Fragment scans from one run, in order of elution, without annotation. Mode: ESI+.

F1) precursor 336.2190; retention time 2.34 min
INTENSE, 33-100%	195.0363
MODERATE, 8-33%	313.2067	295.1963	253.0898

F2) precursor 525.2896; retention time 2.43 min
INTENSE, 33-100%	507.3644	184.0736
MODERATE, 8-33%	185.0764	104.1079
FAINT, 0-8%	523.7186	448.2915	342.3093	258.1102	105.1109	86.0977

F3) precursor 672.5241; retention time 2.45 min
INTENSE, 33-100%	524.3711
MODERATE, 8-33%	672.5261	506.3612	184.0731
FAINT, 0-8%	655.4953	614.1776	582.4238

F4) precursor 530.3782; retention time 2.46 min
INTENSE, 33-100%	524.3715	184.0733
MODERATE, 8-33%	530.3798	506.3599	341.3065
FAINT, 0-8%	471.3097	447.2884	258.1118	166.0636

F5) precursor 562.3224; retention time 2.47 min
INTENSE, 33-100%	562.3251	546.3534	487.2796
FAINT, 0-8%	503.2563	341.3063

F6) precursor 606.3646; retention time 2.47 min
INTENSE, 33-100%	562.3266	546.3518	487.2788
MODERATE, 8-33%	606.3636	503.2536
FAINT, 0-8%	524.3797	506.2900	443.2492	341.3080	217.0214

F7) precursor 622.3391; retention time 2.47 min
INTENSE, 33-100%	622.3378	562.3222	546.3549
MODERATE, 8-33%	606.3602	506.2906	503.2457	487.2791
FAINT, 0-8%	477.2275	341.3074	184.0726

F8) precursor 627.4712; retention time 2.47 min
INTENSE, 33-100%	627.4693	622.3375
MODERATE, 8-33%	622.4108	562.3257	546.3552	506.2924	487.2769
FAINT, 0-8%	606.3701	477.2263	184.0727

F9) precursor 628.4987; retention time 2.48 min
INTENSE, 33-100%	628.4940	622.3400
MODERATE, 8-33%	622.4154	606.3670	562.3179	546.3490	506.2935	487.2755
FAINT, 0-8%	611.4739	606.4124

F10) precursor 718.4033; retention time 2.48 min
INTENSE, 33-100%	524.3713
MODERATE, 8-33%	718.4032	628.4944	627.4691	622.3350	184.0727
FAINT, 0-8%	622.4089	562.3210	546.3493	506.3595

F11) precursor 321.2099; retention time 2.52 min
INTENSE, 33-100%	321.2106
MODERATE, 8-33%	256.2632
FAINT, 0-8%	319.1922	239.1376	239.0004	238.1526	210.1631	153.0208	71.9539	56.9683

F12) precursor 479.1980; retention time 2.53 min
INTENSE, 33-100%	479.2000	339.2206	321.2107
MODERATE, 8-33%	419.1865
FAINT, 0-8%	419.2019	381.2684	379.2531	353.2366	319.1946

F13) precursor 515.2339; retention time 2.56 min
INTENSE, 33-100%	482.3245	341.3057
MODERATE, 8-33%	515.2386	464.3150	310.3113
FAINT, 0-8%	421.2705	269.0053	250.9946	232.9820

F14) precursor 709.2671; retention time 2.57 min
INTENSE, 33-100%	709.2682	515.2380	482.3221	445.0219	427.0114
MODERATE, 8-33%	515.4042	464.3125	360.9254	341.3054	269.0063

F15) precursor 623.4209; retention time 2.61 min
INTENSE, 33-100%	550.3867
MODERATE, 8-33%	623.4173	532.3748	184.0733
FAINT, 0-8%	540.4465	435.3021

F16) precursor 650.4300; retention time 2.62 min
INTENSE, 33-100%	650.4391	623.4183	550.3853	184.0732
MODERATE, 8-33%	623.3476
FAINT, 0-8%	623.1916	563.3054	532.3729	435.3060	371.0500

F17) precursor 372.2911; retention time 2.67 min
INTENSE, 33-100%	372.2947	337.3078
MODERATE, 8-33%	326.2903	268.3012
FAINT, 0-8%	355.2660	330.0114	320.3036	295.0383	196.0401	195.0367

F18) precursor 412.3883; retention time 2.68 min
INTENSE, 33-100%	412.3906	59.0633
MODERATE, 8-33%	372.2940	337.3109
FAINT, 0-8%	372.0591	268.3011	218.0211	217.0175

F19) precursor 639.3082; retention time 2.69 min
INTENSE, 33-100%	639.3124	637.3066	581.2428	525.1795
MODERATE, 8-33%	583.2510	393.0894	337.0254
FAINT, 0-8%	582.2484	527.1882	469.1181

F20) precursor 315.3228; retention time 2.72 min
INTENSE, 33-100%	282.2802
MODERATE, 8-33%	265.2531	247.2433
FAINT, 0-8%	240.2720	163.1486	111.1174	97.1026	83.0864	69.0724	57.0719

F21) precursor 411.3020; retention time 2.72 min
INTENSE, 33-100%	354.3368	336.3260	319.2988	217.0179
MODERATE, 8-33%	411.3050	355.3178	354.2674	337.3093	301.2872	282.2801

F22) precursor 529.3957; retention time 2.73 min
INTENSE, 33-100%	452.3954	435.3682	354.3392	336.3313	239.1489	217.0196
MODERATE, 8-33%	452.3105	410.2911	319.2983	177.1109

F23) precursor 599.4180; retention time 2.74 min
INTENSE, 33-100%	599.4193	523.3566	411.3037
MODERATE, 8-33%	541.4459	541.3668	541.2643	529.3983	452.3971	334.2748	59.0635

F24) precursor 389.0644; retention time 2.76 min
INTENSE, 33-100%	195.0360
MODERATE, 8-33%	371.0541	116.9680
FAINT, 0-8%	389.0645	329.0075

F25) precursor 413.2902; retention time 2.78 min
INTENSE, 33-100%	391.3412
MODERATE, 8-33%	413.2903	408.3683	371.0540	311.0163	293.0059	269.0064	250.9935	195.0355	59.0633

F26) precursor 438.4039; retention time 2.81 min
INTENSE, 33-100%	339.2897	274.9748	239.1489	59.0637
MODERATE, 8-33%	421.3547	338.9677	292.9823
FAINT, 0-8%	337.2076	297.0331	256.9595

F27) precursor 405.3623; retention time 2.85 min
INTENSE, 33-100%	357.2999	339.2885	265.2523	247.2423	59.0640
MODERATE, 8-33%	341.2397	319.2873	283.2646	211.0293	195.0342

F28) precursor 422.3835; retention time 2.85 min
INTENSE, 33-100%	405.3592	319.2846
MODERATE, 8-33%	422.3806	151.0966
FAINT, 0-8%	405.2629	357.3036	341.2377	339.2894	195.0354	89.0603

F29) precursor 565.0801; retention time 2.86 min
INTENSE, 33-100%	371.0547
MODERATE, 8-33%	329.0068	319.2853	195.0358
FAINT, 0-8%	565.0837	505.2792	422.3811	405.3604	310.9961	268.9502

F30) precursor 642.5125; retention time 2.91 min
INTENSE, 33-100%	642.5141	510.3913
MODERATE, 8-33%	625.4889	510.2941	466.3289
FAINT, 0-8%	449.2379	448.3204	415.2530	294.3170	184.0715

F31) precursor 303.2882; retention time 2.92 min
INTENSE, 33-100%	303.2886	279.0931	219.0563	201.0449	149.0229
MODERATE, 8-33%	279.1951	177.0087	159.0314	107.0721	89.0593

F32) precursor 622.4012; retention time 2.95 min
INTENSE, 33-100%	622.4053	559.4077	488.3071	445.2668	381.3002
MODERATE, 8-33%	559.3463	559.1412	518.3747	441.3170	184.0721

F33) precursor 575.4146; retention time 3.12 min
INTENSE, 33-100%	575.4204
MODERATE, 8-33%	517.3679	499.3571	387.3043	59.0631
FAINT, 0-8%	573.6097	310.2748	149.0740

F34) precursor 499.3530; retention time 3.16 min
INTENSE, 33-100%	499.3557	387.3051
MODERATE, 8-33%	458.2426	451.1974	391.9756	387.2224	310.2724	279.0962	261.1310	195.0342

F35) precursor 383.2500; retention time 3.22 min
INTENSE, 33-100%	217.0173
MODERATE, 8-33%	341.2358	323.2247
FAINT, 0-8%	327.2238	309.2072	217.0441	174.9679

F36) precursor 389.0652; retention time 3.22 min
INTENSE, 33-100%	195.0361
MODERATE, 8-33%	371.0546	116.9680
FAINT, 0-8%	389.0643	341.2361	217.0189

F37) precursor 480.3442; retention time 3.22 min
INTENSE, 33-100%	371.0519	195.0357
MODERATE, 8-33%	480.3447	427.3425	427.2890	175.0450
FAINT, 0-8%	462.3366	389.0565	308.3354	232.9959

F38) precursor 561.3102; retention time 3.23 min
INTENSE, 33-100%	217.0169
MODERATE, 8-33%	561.3044	487.2298	480.3437	445.0215	427.3467	427.2899	427.0110	371.0554	195.0352

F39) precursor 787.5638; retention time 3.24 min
INTENSE, 33-100%	787.5599	727.5388	637.2941	577.2746	565.3641	503.2385	443.2683	371.0535
MODERATE, 8-33%	327.2211	269.0026

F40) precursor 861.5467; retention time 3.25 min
INTENSE, 33-100%	861.5477	787.5609	577.2752	503.2381
MODERATE, 8-33%	787.4765	727.5380	565.3679	517.2541	443.2672	325.0330

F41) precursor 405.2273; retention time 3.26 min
INTENSE, 33-100%	405.2292	341.2368	323.2258
MODERATE, 8-33%	364.2498	359.2469	195.0343
FAINT, 0-8%	383.2928	322.2101	211.0303

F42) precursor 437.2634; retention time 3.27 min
INTENSE, 33-100%	341.2358	323.2249
MODERATE, 8-33%	437.2664	405.2284	364.2529	59.0635
FAINT, 0-8%	396.2547	383.2783	359.2454	195.0340

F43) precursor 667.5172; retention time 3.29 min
INTENSE, 33-100%	601.4353
MODERATE, 8-33%	667.5205	543.3829	525.3729	413.3201
FAINT, 0-8%	336.2887	327.2201

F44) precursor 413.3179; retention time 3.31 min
INTENSE, 33-100%	413.3197
MODERATE, 8-33%	353.2374	336.2902	334.3117	317.2851	311.0146	293.0021	269.0040	250.9934	149.0743

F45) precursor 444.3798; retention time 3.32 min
INTENSE, 33-100%	444.3801	413.3213	59.0633
MODERATE, 8-33%	413.2596	336.2915
FAINT, 0-8%	353.2356	328.2235	311.0125	297.2102	269.0048

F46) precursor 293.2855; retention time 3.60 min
INTENSE, 33-100%	293.2838	269.0034	250.9939	232.9821	148.8887	146.8732
MODERATE, 8-33%	237.1132	235.0672
FAINT, 0-8%	275.2859	193.0202

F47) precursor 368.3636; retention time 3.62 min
INTENSE, 33-100%	332.2915	59.0631
MODERATE, 8-33%	368.3597	312.3179
FAINT, 0-8%	332.3387	332.2190	312.3608	308.1329	174.1252

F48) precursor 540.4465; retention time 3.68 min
INTENSE, 33-100%	540.4471	327.2022
MODERATE, 8-33%	523.4160	480.2673
FAINT, 0-8%	523.3665	505.3883	436.2260	281.1375	177.1122	59.0647

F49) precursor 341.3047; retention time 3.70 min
INTENSE, 33-100%	341.3056	279.0939	149.0228
MODERATE, 8-33%	219.0566	205.0850	201.0459
FAINT, 0-8%	285.2761	258.9704	214.9520	196.9156

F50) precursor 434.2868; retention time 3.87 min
INTENSE, 33-100%	336.3253	149.0225
MODERATE, 8-33%	392.2841	391.2849	374.2754	319.2983	301.2919	279.1578	195.0363	167.0334

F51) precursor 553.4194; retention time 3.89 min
INTENSE, 33-100%	553.4233	494.3616	434.2940
MODERATE, 8-33%	476.3544	433.0093	392.2858	374.2712	340.3594	322.3466	59.0641

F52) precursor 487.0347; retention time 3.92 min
INTENSE, 33-100%	445.0216	427.0099
MODERATE, 8-33%	487.0345	360.9292	342.9175	269.0032	250.9937	146.8739
FAINT, 0-8%	232.9823	148.8884

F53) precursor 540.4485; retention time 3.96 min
INTENSE, 33-100%	540.4457	327.1986
MODERATE, 8-33%	523.4180
FAINT, 0-8%	523.3948	523.3690	281.1426	267.1250	195.0369	177.1103	59.0664

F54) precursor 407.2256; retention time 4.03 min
INTENSE, 33-100%	182.9776
MODERATE, 8-33%	295.1009	195.0363	164.9667	149.0241	136.9718	59.0623
FAINT, 0-8%	389.3462	264.1490	155.0105

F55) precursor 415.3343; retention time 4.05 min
INTENSE, 33-100%	369.3855	324.3276
MODERATE, 8-33%	336.3253
FAINT, 0-8%	397.3470	338.3018	319.3025

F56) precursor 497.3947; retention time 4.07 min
INTENSE, 33-100%	439.3358	415.3503	351.3281	333.3146	59.0626
MODERATE, 8-33%	456.3586	421.3146	369.3773	317.3222	284.1867

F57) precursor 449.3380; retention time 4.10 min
INTENSE, 33-100%	413.2652	59.0634
MODERATE, 8-33%	449.3378	311.0167
FAINT, 0-8%	391.2817	301.1438	287.0180	279.1589	269.0030	255.0044

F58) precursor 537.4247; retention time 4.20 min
INTENSE, 33-100%	537.4265	479.3745	419.3528	393.2967
MODERATE, 8-33%	479.3003	461.3728	307.2244	279.1933	59.0639
FAINT, 0-8%	335.2617

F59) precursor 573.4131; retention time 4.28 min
INTENSE, 33-100%	573.4108
MODERATE, 8-33%	429.0491	195.0359	59.0632
FAINT, 0-8%	555.2352	531.1990	512.9604	469.1049	469.0753	235.0800

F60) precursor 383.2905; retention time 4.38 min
INTENSE, 33-100%	377.2730
MODERATE, 8-33%	383.2900
FAINT, 0-8%	274.9736

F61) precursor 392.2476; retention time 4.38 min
INTENSE, 33-100%	383.2904	377.2732
MODERATE, 8-33%	392.2506	383.3254	274.9758	150.0257	149.0235
FAINT, 0-8%	383.3621	292.9958	280.1669

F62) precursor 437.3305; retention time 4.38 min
INTENSE, 33-100%	377.2722	217.0183
MODERATE, 8-33%	411.0493
FAINT, 0-8%	437.3335	395.2845	383.2888	59.0632

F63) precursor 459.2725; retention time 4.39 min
INTENSE, 33-100%	459.2768	377.2730	217.0182
MODERATE, 8-33%	411.0451	395.2834
FAINT, 0-8%	437.3333	437.3006	383.2864

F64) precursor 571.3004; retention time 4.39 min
INTENSE, 33-100%	571.3021	459.2747	377.2737
MODERATE, 8-33%	395.2813
FAINT, 0-8%	437.3349	411.0461	269.0049	250.9941	232.9841	217.0193

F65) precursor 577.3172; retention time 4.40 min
INTENSE, 33-100%	571.3002
MODERATE, 8-33%	577.3211	459.2761	377.2746	269.0041	239.0012
FAINT, 0-8%	536.2758	395.2922	383.2926	217.0200

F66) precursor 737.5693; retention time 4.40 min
INTENSE, 33-100%	737.5753	571.3025
MODERATE, 8-33%	577.3228	536.2691	459.2822	383.2920	377.2720	269.0054	239.0002	217.0196

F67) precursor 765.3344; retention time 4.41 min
INTENSE, 33-100%	765.3348	445.0246	427.0129
MODERATE, 8-33%	737.5776	571.3020
FAINT, 0-8%	737.5078	737.4808	577.3101	377.2706	342.9190

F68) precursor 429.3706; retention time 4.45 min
INTENSE, 33-100%	429.3737	371.0543	195.0359
MODERATE, 8-33%	329.0076
FAINT, 0-8%	411.3607	353.0428	310.9992	268.9487	235.0681	165.0910

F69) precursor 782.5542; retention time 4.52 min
INTENSE, 33-100%	217.0179	184.0727
MODERATE, 8-33%	554.3507	436.3102	195.0356
FAINT, 0-8%	641.5178	444.9715	394.2982	376.2891	360.3222

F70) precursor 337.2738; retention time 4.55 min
INTENSE, 33-100%	321.3159
MODERATE, 8-33%	337.2732	303.3029
FAINT, 0-8%	279.0930

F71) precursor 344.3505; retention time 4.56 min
INTENSE, 33-100%	344.3501	340.3490
MODERATE, 8-33%	323.3214
FAINT, 0-8%	305.3123

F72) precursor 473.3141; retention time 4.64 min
INTENSE, 33-100%	473.3187	417.2570	361.1922	305.1308	237.0842	195.0361
MODERATE, 8-33%	408.9836	390.9767	279.0927	249.0669

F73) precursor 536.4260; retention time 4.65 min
INTENSE, 33-100%	369.3520
MODERATE, 8-33%	473.3174	417.2531	361.1924	305.1327
FAINT, 0-8%	472.9719	408.9842	249.0658	195.0353	161.1327

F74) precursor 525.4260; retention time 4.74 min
INTENSE, 33-100%	338.3426
MODERATE, 8-33%	338.2784	321.3178	303.3056
FAINT, 0-8%	525.4203

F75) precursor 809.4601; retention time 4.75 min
INTENSE, 33-100%	809.4642	621.3091
MODERATE, 8-33%	621.0412	615.1802	565.2465	509.1855	473.1975	455.1883	453.1234	445.0242

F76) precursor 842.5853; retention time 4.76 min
INTENSE, 33-100%	842.5905	809.4660
MODERATE, 8-33%	809.5791	621.3112	473.1963	184.0727
FAINT, 0-8%	824.5810	809.2141	742.4959	615.1842

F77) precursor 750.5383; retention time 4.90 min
INTENSE, 33-100%	750.5459
MODERATE, 8-33%	625.5393	521.4955	521.4418	521.3716	463.3835	463.3672	445.3693	403.3587	184.0724

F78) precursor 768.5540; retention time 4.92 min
INTENSE, 33-100%	768.5557	752.5229	750.5499
MODERATE, 8-33%	184.0725
FAINT, 0-8%	722.5568	627.5327	625.5323	597.5459

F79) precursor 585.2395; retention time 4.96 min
INTENSE, 33-100%	585.2463	391.2848	195.0356	149.0229
MODERATE, 8-33%	524.9875	390.9662	279.1601	197.0402	196.0384	167.0352

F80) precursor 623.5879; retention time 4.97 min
INTENSE, 33-100%	623.5844	585.4681	585.2388	524.9770	286.2513	195.0356
MODERATE, 8-33%	585.4208	585.3731	373.0630	59.0635

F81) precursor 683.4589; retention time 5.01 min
INTENSE, 33-100%	683.4639
FAINT, 0-8%	623.3725	623.3142	623.2581	623.0421	571.4730	488.9471	294.9978	195.0351	59.0633

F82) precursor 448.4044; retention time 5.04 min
INTENSE, 33-100%	446.3938	428.3896
MODERATE, 8-33%	430.3950
FAINT, 0-8%	448.4102	413.3701	203.1282	164.1070

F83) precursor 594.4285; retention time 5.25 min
INTENSE, 33-100%	594.4326	369.3520
MODERATE, 8-33%	520.3860	59.0628
FAINT, 0-8%	520.4733	520.3381	503.3118	287.2756	243.2102	195.0355

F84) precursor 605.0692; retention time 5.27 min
INTENSE, 33-100%	594.4290	411.0468	217.0174
MODERATE, 8-33%	605.0661	587.0534	429.0426
FAINT, 0-8%	594.4935	520.3796	369.3521	344.9503

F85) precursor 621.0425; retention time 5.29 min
INTENSE, 33-100%	621.0410	599.5057	578.4368
MODERATE, 8-33%	603.0320	599.5408	599.3331	445.0216	427.0087	324.9122	313.2733

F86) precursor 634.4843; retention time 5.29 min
INTENSE, 33-100%	634.4841	621.0474	603.0312	599.5002	578.4335	445.0227
MODERATE, 8-33%	427.0107	360.9276	342.9158	184.0737

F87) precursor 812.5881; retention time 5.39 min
INTENSE, 33-100%	776.5308	754.5408
MODERATE, 8-33%	717.4509	627.5265	618.1827	593.4570	184.0731
FAINT, 0-8%	626.5269	617.1785	575.5083

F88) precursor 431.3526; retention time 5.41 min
INTENSE, 33-100%	431.3565
MODERATE, 8-33%	237.0834	195.0362	167.0706
FAINT, 0-8%	413.3447	340.3589	207.1015	166.0942	165.0910	151.0752

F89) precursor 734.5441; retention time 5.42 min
INTENSE, 33-100%	447.3489	431.3579	184.0738
MODERATE, 8-33%	616.1813	429.3739	307.1952	253.0906	197.0824	195.0360	149.0230

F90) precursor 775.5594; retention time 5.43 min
INTENSE, 33-100%	775.5704	769.5013
MODERATE, 8-33%	769.5576	734.5710	616.1745	575.5033	195.0036	184.0733
FAINT, 0-8%	447.3561	431.3540

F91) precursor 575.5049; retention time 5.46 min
INTENSE, 33-100%	575.5054	489.4062	469.3671
FAINT, 0-8%	431.3566

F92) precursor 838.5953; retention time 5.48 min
INTENSE, 33-100%	838.6039	816.5586	804.5571	780.5561
MODERATE, 8-33%	653.5469	184.0731
FAINT, 0-8%	758.5766	568.3419

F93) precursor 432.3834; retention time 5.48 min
INTENSE, 33-100%	432.3810
MODERATE, 8-33%	238.0862	237.0805	196.0393	195.0337	168.1002	166.0934
FAINT, 0-8%	167.0974	167.0708	165.0919

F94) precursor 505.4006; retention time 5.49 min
INTENSE, 33-100%	505.4007	445.3675	432.3825	59.0626
MODERATE, 8-33%	445.4006	432.3549	428.3699	427.3576	307.2991	289.2872

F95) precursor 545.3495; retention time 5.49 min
INTENSE, 33-100%	545.3467	505.4067	445.3690	432.3807
MODERATE, 8-33%	527.3408	432.4034	417.3650	307.2973	203.1008
FAINT, 0-8%	505.3293

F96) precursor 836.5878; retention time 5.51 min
INTENSE, 33-100%	826.5399	778.5373
MODERATE, 8-33%	800.5265	767.4665	651.5336	643.4690
FAINT, 0-8%	808.5878	792.5259	786.5225	184.0727

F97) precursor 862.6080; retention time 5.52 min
INTENSE, 33-100%	862.6067	836.5491	826.5363	804.5560	778.5366	651.5341
MODERATE, 8-33%	800.5332	643.4700	184.0732
FAINT, 0-8%	767.4587

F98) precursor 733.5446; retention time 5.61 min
INTENSE, 33-100%	733.5484	719.5690
MODERATE, 8-33%	184.0724
FAINT, 0-8%	731.2410	727.5764	186.0776	185.0759

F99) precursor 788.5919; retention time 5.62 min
INTENSE, 33-100%	730.5393
MODERATE, 8-33%	788.5935	776.5245	752.5220	184.0727
FAINT, 0-8%	733.5513	717.4487	593.4523	569.4568

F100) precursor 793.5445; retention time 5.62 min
INTENSE, 33-100%	730.5410
MODERATE, 8-33%	788.5921	184.0728
FAINT, 0-8%	776.5262	752.5222	340.2956	339.2918

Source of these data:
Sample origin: Rattus norvegicus
Preparation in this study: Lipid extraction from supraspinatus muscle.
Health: rotator cuff tear
Material: supraspinatus muscle
Time: 10 days after surgery
Setting: right shoulder
Dataset: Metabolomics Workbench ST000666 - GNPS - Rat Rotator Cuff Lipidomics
